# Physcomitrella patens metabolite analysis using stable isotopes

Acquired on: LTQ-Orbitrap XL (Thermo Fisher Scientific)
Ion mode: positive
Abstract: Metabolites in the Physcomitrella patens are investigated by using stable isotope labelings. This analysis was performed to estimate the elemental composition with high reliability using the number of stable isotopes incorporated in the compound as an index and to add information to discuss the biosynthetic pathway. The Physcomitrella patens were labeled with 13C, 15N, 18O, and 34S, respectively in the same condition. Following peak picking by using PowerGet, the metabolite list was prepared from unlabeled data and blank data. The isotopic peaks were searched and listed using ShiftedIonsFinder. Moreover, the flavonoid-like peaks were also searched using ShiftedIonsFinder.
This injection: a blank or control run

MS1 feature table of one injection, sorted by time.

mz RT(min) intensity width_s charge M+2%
337.274 49.54 1.0e4 57 - -
578.185 49.54 8.4e3 26 - -
556.385 49.54 8.3e3 47 - -
546.437 49.54 6.7e3 36 - -
670.489 49.54 5.9e3 13 - -
420.296 49.54 5.8e3 31 - -
608.328 49.54 5.4e3 55 - -
688.500 49.58 1.2e4 215 - -
550.359 49.58 1.0e4 189 - -
442.353 49.58 9.2e3 258 - -
506.260 49.58 7.8e3 60 - -
469.314 49.58 7.6e3 147 - -
660.395 49.58 7.5e3 29 - -
426.289 49.58 7.1e3 26 - -
442.389 49.58 6.9e3 44 - -
538.286 49.58 6.8e3 42 - -
690.479 49.58 6.8e3 23 - -
197.117 49.58 6.6e3 68 - -
211.133 49.58 6.6e3 31 - -
676.390 49.58 6.2e3 78 - -
644.510 49.58 6.1e3 23 - -
418.207 49.58 5.9e3 26 - -
584.416 49.58 5.9e3 68 - -
554.405 49.58 5.3e3 23 - -
329.196 49.58 5.3e3 68 - -
448.327 49.58 5.2e3 34 - -
188.641 49.58 5.0e3 18 - -
416.301 49.63 1.2e4 44 - -
520.138 49.63 1.1e4 91 - -
173.078 49.63 7.6e3 42 - -
524.343 49.63 7.3e3 472 - -
526.322 49.63 7.2e3 76 - -
442.316 49.63 6.6e3 18 - -
644.401 49.63 6.5e3 31 - -
283.154 49.63 6.3e3 81 - -
595.154 49.63 5.6e3 31 - -
289.165 49.63 5.2e3 21 - -
400.233 49.63 5.1e3 31 - -
744.489 49.63 4.7e3 26 - -
542.369 49.67 7.7e3 210 - -
